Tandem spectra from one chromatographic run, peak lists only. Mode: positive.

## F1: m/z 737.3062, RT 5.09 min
	543.2009|100
	137.0563|98
	735.3571|75
	199.0387|66
	178.0578|54
	735.4033|53
	735.4503|53
	227.1253|51
	423.2408|50
	177.0596|49
	367.2121|48
	265.1428|47
	145.0289|46
	267.1624|46
	544.2157|44
	149.0975|42
	95.0821|42
	377.2205|41
	438.2040|38
	349.1111|37
	297.0825|36
	350.1425|36
	735.5012|35
	323.3950|34
	327.1571|33
	421.7317|32
	137.0834|32
	383.1663|32
	389.2078|32
	370.2043|31
	391.1404|31
	251.2431|31
	340.1641|31
	487.3082|31
	419.2791|30
	423.6982|30

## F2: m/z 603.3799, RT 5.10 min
	227.1281|100
	415.2312|64
	171.1010|63
	125.0964|61
	397.2208|47
	153.0916|33
	603.3831|29
	416.2356|24
	567.3187|21
	601.3690|19
	228.1315|16
	585.3201|16
	398.2267|15
	379.2103|15
	245.1393|15
	107.0870|14
	380.2105|14
	97.1013|13
	154.0924|13
	189.1125|10
	549.3040|9
	568.3291|8
	172.1080|7
	305.1755|6
	109.1008|5
	586.3265|5
	543.3333|5
	195.1006|5
	229.1226|5
	117.0755|4
	135.0799|4
	191.1077|4
	364.2391|4
	259.1674|4
	475.2865|4
	501.2831|4

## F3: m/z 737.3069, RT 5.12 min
	137.0634|100
	145.0298|100
	543.1989|97
	267.1232|81
	123.0382|80
	734.4701|78
	305.2122|74
	735.3934|74
	251.1336|71
	102.1003|69
	345.1626|69
	141.0888|68
	393.2390|68
	435.2177|65
	95.0471|64
	735.4642|64
	172.1276|62
	245.1309|60
	267.0614|60
	397.2166|60
	471.2052|59
	334.0991|57
	337.2094|57
	197.0728|56
	211.0005|56
	280.1985|56
	342.2281|56
	547.2589|56
	225.9774|55
	301.2198|55
	493.2268|55
	154.1321|54
	228.1378|54
	211.1103|53
	343.1115|53
	384.1786|53

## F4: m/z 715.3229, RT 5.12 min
	177.0547|100
	145.0279|96
	137.0581|21
	146.0320|17
	149.0593|14
	117.0326|13
	178.0569|12
	189.0907|10
	295.1369|8
	145.0597|8
	203.1057|7
	525.2889|6
	175.0746|6
	227.1311|6
	245.0997|6
	137.0844|6
	171.0802|6
	201.0543|5
	134.0348|5
	151.0781|5
	103.0570|5
	150.0648|5
	191.1060|5
	147.0379|5
	423.2750|5
	121.0981|4
	247.0564|4
	319.1840|4
	403.2669|4
	698.3827|4
	229.0518|4
	182.0851|4
	165.1249|4
	138.0693|4
	220.0852|4
	505.3289|4

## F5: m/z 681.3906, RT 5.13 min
	184.0735|100
	267.1236|90
	171.1042|88
	493.2469|80
	227.1223|54
	249.1158|51
	437.2122|49
	297.0891|48
	107.0887|45
	277.1908|44
	679.3608|43
	679.4252|43
	247.0275|39
	211.0945|37
	337.2214|37
	494.2393|36
	183.1143|35
	189.1068|35
	383.2477|35
	210.1118|34
	238.1327|34
	331.1452|34
	378.2011|34
	93.0703|33
	251.1640|33
	312.2456|33
	109.0692|33
	163.1098|33
	317.2034|33
	415.2801|33
	135.0490|32
	145.1044|32
	304.2213|32
	316.1582|32
	361.1295|32
	511.3412|32

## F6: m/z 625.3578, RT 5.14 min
	437.2118|100
	171.1065|49
	211.0976|47
	227.1281|44
	623.3445|42
	438.2142|40
	212.0977|36
	105.0722|35
	107.0837|33
	300.1612|30
	336.8599|29
	337.2287|28
	436.2222|28
	251.1167|26
	177.0900|25
	280.3117|25
	290.2328|25
	418.3485|25
	550.3102|25
	559.3268|25
	605.3229|24
	622.3050|24
	186.0835|24
	346.1978|23
	116.1289|23
	219.1130|23
	261.0608|23
	283.0785|23
	175.1200|23
	178.1221|23
	454.2663|23
	120.0814|22
	188.1100|22
	548.9955|22
	583.8526|22
	256.2158|21

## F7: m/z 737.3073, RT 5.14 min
	137.0559|100
	735.4376|69
	347.1888|68
	123.0412|62
	199.0437|58
	217.0468|55
	734.4693|53
	735.4580|47
	131.0806|46
	184.0751|46
	733.4760|45
	161.0970|43
	551.3323|43
	209.1272|39
	379.2224|39
	254.0844|38
	349.1939|38
	197.0840|37
	307.1522|37
	143.1132|36
	151.1177|36
	251.1235|36
	627.8535|36
	733.3540|36
	106.1278|35
	232.0592|35
	335.1977|35
	423.2558|35
	177.0567|35
	196.0719|35
	278.0656|35
	409.1701|35
	409.2644|35
	142.0839|34
	299.1870|34
	415.2752|34

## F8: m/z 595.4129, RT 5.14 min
	551.3762|100
	593.3391|58
	151.0755|43
	137.0593|40
	189.0892|37
	275.1284|36
	407.1882|35
	409.2163|35
	105.0700|30
	138.0601|30
	391.2147|27
	205.0498|26
	251.1388|26
	307.1858|26
	293.2251|26
	552.3749|25
	520.3307|25
	111.0856|25
	267.1281|25
	440.1914|25
	171.0961|24
	532.3912|24
	369.1891|23
	149.1320|23
	592.3532|23
	335.1831|22
	427.2746|22
	78.0143|22
	250.1911|22
	265.1831|22
	279.1044|22
	140.0561|21
	188.9673|21
	421.2108|21
	579.3159|21
	591.3539|21

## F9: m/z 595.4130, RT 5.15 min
	593.3287|100
	551.3815|91
	552.3832|68
	419.2713|61
	233.1496|57
	207.1363|55
	451.2258|53
	137.0573|52
	409.2169|50
	377.1977|46
	570.2771|46
	422.2321|45
	589.2519|43
	421.2078|43
	123.0832|41
	243.1704|41
	327.3513|40
	353.1891|40
	147.1161|39
	171.1352|39
	491.2492|39
	135.0883|39
	199.1750|39
	285.2307|39
	161.1315|38
	162.1210|38
	213.1178|38
	336.1051|38
	461.3100|38
	540.3637|38
	143.0895|37
	230.1488|37
	249.1070|37
	307.6666|37
	339.0133|37
	389.2783|37

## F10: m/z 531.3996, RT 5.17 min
	529.3558|100
	275.1245|54
	205.1264|36
	529.2756|35
	431.2780|34
	476.3129|34
	227.1300|33
	295.2003|32
	247.1308|32
	153.0847|32
	333.2033|29
	341.1770|28
	258.0719|27
	265.1380|27
	433.2643|27
	291.2198|26
	435.2242|25
	485.8955|25
	333.2385|25
	359.2503|25
	513.3622|24
	321.1138|24
	207.0934|23
	516.2999|23
	139.0250|23
	237.1390|23
	279.2010|23
	147.0968|22
	149.0665|22
	249.1423|22
	287.2021|22
	331.2031|22
	224.1250|22
	517.2266|22
	135.0791|21
	146.1096|21

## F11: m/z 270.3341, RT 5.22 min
	158.1905|100
	159.1944|28
	212.2041|19
	224.1548|18
	114.1042|18
	181.1232|16
	151.1130|16
	156.1931|16
	223.2506|16
	109.9642|15
	65.0646|14
	161.1401|14
	126.0707|14
	141.0771|13
	207.2537|11
	156.1658|10
	187.1187|10
	268.1660|10
	172.9271|10
	128.9900|9
	189.8405|9
	159.8955|8
	238.8362|8
	111.0763|7
	152.1242|7

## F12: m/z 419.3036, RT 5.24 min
	401.2642|100
	417.2626|83
	105.0687|67
	403.2408|59
	121.0428|53
	317.1423|52
	184.0926|51
	237.1336|49
	176.1110|47
	209.0715|47
	302.2183|47
	191.0315|46
	102.0542|43
	208.0962|43
	151.1154|42
	289.1264|42
	109.0649|41
	163.1150|41
	145.1033|40
	150.0271|40
	177.0647|40
	190.0735|40
	321.1726|40
	399.2766|40
	348.1433|39
	365.4165|39
	180.1370|37
	187.1160|37
	233.8440|37
	211.1047|36
	388.2746|36
	131.0944|36
	227.0910|36
	379.8996|36
	269.0738|35
	301.1683|35

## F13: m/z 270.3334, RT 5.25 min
	158.1913|100
	121.0992|15
	166.1668|15
	260.9680|15
	91.0518|15
	105.0674|15
	209.1562|14
	93.0685|13
	68.1005|13
	156.1833|12
	209.0211|12
	157.0767|12
	244.0707|11
	247.0810|9
	157.1789|9
	175.1492|9
	180.0891|9
	227.2440|9
	173.0946|9
	76.0405|8
	143.0920|8
	152.0017|8
	154.1348|8
	166.0771|8
	104.0710|6
	234.0267|6

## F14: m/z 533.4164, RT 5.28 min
	531.3639|100
	279.1611|29
	275.1544|28
	530.3623|27
	243.1487|25
	147.1137|23
	184.0656|23
	277.1768|21
	207.0991|20
	275.1273|20
	249.1499|19
	193.1188|18
	415.2863|18
	383.2596|17
	317.1331|17
	331.1979|16
	315.1622|16
	124.0891|15
	213.1001|15
	395.2275|15
	197.7827|14
	223.0961|14
	516.3361|14
	119.0834|14
	173.0953|14
	281.1595|14
	245.1684|14
	307.1924|14
	429.1390|14
	333.1951|14
	79.9157|13
	428.9825|13
	301.0854|13
	259.0919|13
	447.3101|13
	110.1143|12

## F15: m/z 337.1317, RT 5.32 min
	105.0360|100
	160.9887|69
	149.0582|68
	147.1136|45
	335.1796|42
	179.9982|42
	280.9980|40
	160.0891|39
	103.0550|37
	267.1558|37
	287.8664|37
	185.0975|36
	120.8934|35
	223.2446|34
	59.9805|32
	105.8556|32
	126.0550|32
	291.1891|32
	178.9969|31
	263.1503|31
	318.2373|31
	325.2032|31
	161.9867|30
	119.0855|29
	141.0251|29
	156.0911|29
	234.9186|29
	107.0558|27
	156.9644|27
	183.0256|27
	106.0377|26
	106.0705|26
	169.1069|26
	181.0536|26
	183.9953|26
	226.1270|26

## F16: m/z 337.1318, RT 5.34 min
	105.0362|100
	160.9921|56
	179.0089|49
	187.7912|40
	306.7466|38
	106.0361|35
	275.0928|35
	104.0608|33
	149.0641|32
	155.0793|32
	180.0044|32
	223.0992|32
	78.0056|31
	149.0709|31
	161.9918|30
	197.0144|29
	211.7988|29
	287.0237|29
	131.0740|28
	274.2656|28
	107.0333|27
	97.0624|26
	104.9818|26
	138.9406|26
	249.0509|26
	283.0186|26
	159.1094|26
	167.0009|26
	184.0953|26
	295.0023|26
	161.0164|25
	187.0997|25
	147.9833|24
	191.1494|24
	267.0552|24
	316.2505|24

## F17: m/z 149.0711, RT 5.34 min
	105.0341|100
	93.1222|8
	106.0354|5
	85.9783|5
	69.0176|4
	106.0624|4
	104.9288|4
	105.1061|3

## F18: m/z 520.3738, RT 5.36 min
	184.0741|100
	124.9991|17
	185.0756|12
	335.2332|8
	517.3168|8
	275.1314|8
	166.0587|7
	104.1082|7
	403.2475|6
	337.1052|6
	251.1218|6
	518.3208|6
	161.0555|6
	263.0505|6
	338.1103|6
	251.1405|5
	394.2180|5
	517.3754|5
	255.1350|5
	186.0692|5
	221.1225|5
	276.1360|5
	309.1825|5
	429.2587|5
	215.1575|5
	416.2489|5
	137.0764|5
	195.1154|5
	152.1586|5
	477.3380|5
	258.1039|5
	269.1815|5
	269.2468|5
	518.3888|5
	181.8922|5
	331.2089|5

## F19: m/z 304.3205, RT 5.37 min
	212.2370|100
	91.0541|29
	213.2409|11
	212.2701|5
	92.0586|3
	137.0648|3
	67.0689|3
	192.0995|3
	212.1057|3
	183.1145|3
	259.1785|3
	66.9045|3
	137.8388|3
	214.2383|3
	94.9793|3
	121.0729|3
	119.0812|3
	179.1456|3
	180.1318|3
	111.0093|3
	139.8963|3
	169.1070|3
	170.0730|3
	212.9609|3
	157.1041|3
	211.0933|2
	213.1554|2

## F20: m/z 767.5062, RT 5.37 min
	579.3486|100
	353.2319|45
	97.1016|40
	227.1290|39
	437.2153|38
	581.3477|36
	333.2023|34
	580.3616|30
	125.0942|29
	765.4407|27
	411.2336|27
	211.0888|26
	337.1049|26
	349.1906|26
	359.1827|26
	429.2710|26
	149.1273|26
	438.2168|25
	107.0498|25
	107.0847|25
	186.1218|24
	210.9373|24
	268.1353|24
	94.0649|24
	351.2155|24
	403.2417|24
	513.3402|24
	168.0768|23
	340.1862|23
	242.9690|22
	381.2148|22
	99.0849|22
	137.1021|22
	247.0653|22
	95.0821|21
	502.2867|21

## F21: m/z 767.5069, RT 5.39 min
	579.3477|100
	227.1268|70
	765.4250|58
	155.1080|55
	209.1142|53
	353.2293|50
	437.2106|45
	438.2192|36
	749.4385|36
	211.0968|35
	354.2398|35
	751.3516|34
	763.4272|34
	361.1904|34
	153.1291|33
	267.1592|32
	163.0770|32
	165.0870|31
	183.1172|31
	580.3429|31
	335.2185|30
	184.0737|29
	61.9070|29
	365.1924|29
	483.8202|29
	138.8820|28
	304.3135|28
	511.3376|28
	236.0998|28
	399.2467|28
	570.3201|28
	241.8420|27
	301.1201|27
	397.2878|27
	93.0761|27
	201.1275|27

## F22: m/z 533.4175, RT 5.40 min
	531.3657|100
	333.1989|11
	277.1746|9
	515.4260|7
	193.1209|7
	515.3633|7
	250.1461|7
	418.3002|7
	317.1707|6
	522.5317|6
	191.1073|6
	243.0465|6
	513.3583|6
	415.2830|5
	147.1306|5
	387.2409|5
	225.1265|5
	241.8080|5
	254.1196|5
	361.2455|5
	366.2305|5
	526.8179|5
	151.1106|5
	171.0494|5
	401.2534|5
	530.3556|5
	94.9193|5
	279.1583|5
	445.1204|5
	160.9861|5
	175.1202|5
	293.1786|5
	341.3571|5
	449.2878|5
	278.1790|5
	325.1676|5

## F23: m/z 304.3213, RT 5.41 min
	212.2368|100
	91.0549|48
	213.2368|28
	118.1347|11
	132.0798|10
	247.1045|9
	255.1570|8
	92.0582|8
	123.0787|8
	103.9066|8
	241.1526|8
	52.9067|7
	51.9836|7
	146.0960|7
	120.0770|7
	64.9267|7
	143.0585|7
	58.9148|7
	245.0748|7
	109.0277|7
	135.0444|7
	175.9816|6
	212.1199|6
	211.0641|6

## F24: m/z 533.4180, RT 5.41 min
	531.3627|100
	333.2069|15
	363.2110|14
	231.0890|13
	95.0839|13
	279.2032|13
	239.0911|11
	415.2778|11
	515.3731|11
	192.2426|10
	531.2761|10
	164.0685|10
	169.1223|10
	191.1005|10
	208.0990|10
	245.0717|9
	429.2912|9
	277.2008|9
	485.5928|9
	225.1388|9
	277.1764|9
	159.0014|9
	189.0887|9
	173.1327|9
	185.1029|9
	328.2079|9
	415.2138|9
	105.0693|8
	124.0491|8
	145.0586|8
	195.0958|8
	223.0960|8
	347.2074|8
	357.2064|8
	514.4081|8
	107.0440|8

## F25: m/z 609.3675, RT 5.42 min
	337.1038|100
	195.1004|98
	421.2240|91
	137.1007|69
	607.3436|66
	161.0920|64
	209.1128|63
	607.3868|57
	293.2161|54
	123.0765|52
	276.1225|52
	423.2149|44
	542.3019|44
	265.1397|43
	422.2262|43
	177.1043|42
	575.9657|41
	295.1898|41
	306.9240|41
	606.4119|41
	548.3295|40
	593.3418|40
	110.8647|38
	325.7089|38
	385.1864|38
	251.1218|38
	594.8255|38
	88.0894|37
	192.0744|37
	437.2114|37
	576.3380|37
	225.1621|36
	418.2835|36
	243.1020|35
	416.0577|35
	417.2552|35

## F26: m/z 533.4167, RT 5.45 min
	531.3633|100
	415.2793|31
	530.3468|19
	531.3080|16
	333.2097|12
	239.0881|12
	515.3725|12
	107.0826|11
	267.1460|11
	449.2920|11
	291.1510|10
	251.2019|10
	457.2877|10
	513.3378|10
	364.1553|10
	233.1510|9
	247.1994|8
	95.0878|8
	192.1048|8
	198.0987|8
	263.1685|8
	343.2589|8
	132.0889|8
	331.2304|8
	191.1111|8
	209.1617|8
	531.4292|8
	149.0932|8
	159.1945|8
	215.1456|8
	245.1434|8
	221.0779|7
	145.1065|7
	277.1445|7
	354.2772|7
	374.2308|7

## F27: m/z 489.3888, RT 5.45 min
	487.3362|100
	487.2972|52
	317.1866|48
	471.3340|42
	145.1001|35
	95.0510|26
	472.3274|25
	135.0374|24
	169.0925|22
	283.2325|22
	173.0996|22
	69.8959|21
	108.0850|21
	274.1039|21
	223.0974|21
	99.0472|20
	285.1701|20
	396.2734|20
	189.2326|20
	453.3387|20
	114.0447|19
	189.1670|19
	279.2034|19
	346.9012|19
	157.0715|19
	179.1374|19
	195.0930|19
	257.1557|19
	486.3732|19
	109.1035|19
	159.1193|19
	222.9921|19
	487.2068|19
	115.0513|18
	148.1211|18
	165.0815|18

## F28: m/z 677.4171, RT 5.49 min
	515.3196|100
	133.1096|66
	675.4164|65
	365.1329|61
	674.4467|61
	437.1889|51
	516.3231|49
	415.1987|49
	259.1753|48
	261.1053|45
	421.2325|42
	372.2181|42
	675.4766|40
	277.1439|38
	97.0271|37
	229.1574|37
	674.3207|37
	127.1133|36
	171.1223|36
	367.1636|35
	431.2922|35
	97.0996|34
	109.0631|34
	163.0490|34
	178.1303|34
	461.2998|34
	659.3885|34
	105.0694|33
	420.2710|33
	134.1067|32
	149.1370|32
	189.1289|32
	211.0586|32
	483.2666|32
	503.3128|32
	205.1122|32

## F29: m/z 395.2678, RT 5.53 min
	296.2941|100
	167.0733|38
	395.2729|23
	149.1102|20
	111.0533|15
	137.0973|15
	165.0969|14
	183.0175|14
	105.0661|14
	159.1183|12
	280.1620|12
	309.1764|12
	329.1960|12
	101.0742|12
	277.0983|12
	167.1062|12
	229.0700|12
	332.2518|12
	137.0647|11
	109.1025|11
	224.1607|11
	313.2622|11
	393.2519|11
	117.0694|10
	325.0419|10
	110.1039|10
	135.0768|10
	393.2856|10
	112.0383|10
	150.9981|10
	294.2751|10
	136.9344|10
	145.1042|10
	179.1402|10
	246.0784|10
	351.2222|10

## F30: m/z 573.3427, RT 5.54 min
	313.2730|100
	314.2727|28
	571.3920|21
	155.0102|20
	275.1194|19
	571.3311|17
	98.9875|12
	249.1544|12
	164.1427|10
	157.0864|10
	315.2799|9
	404.2582|9
	391.2425|9
	515.3671|9
	445.2544|9
	343.2296|8
	225.1055|8
	239.2431|8
	337.1016|8
	399.2282|8
	383.2143|8
	279.1728|8
	221.1312|8
	247.1620|8
	246.1252|8
	319.7575|8
	360.1404|8
	338.1169|7
	121.1363|7
	305.1152|7
	228.1310|7
	401.2372|7
	413.2313|7
	263.1195|7
	375.2182|7
	454.8517|7

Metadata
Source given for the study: LapTop
Acquired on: maXis
Study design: 47 runs from 96-well plate positions, measured on a maXis instrument.
Title: LapTop v2
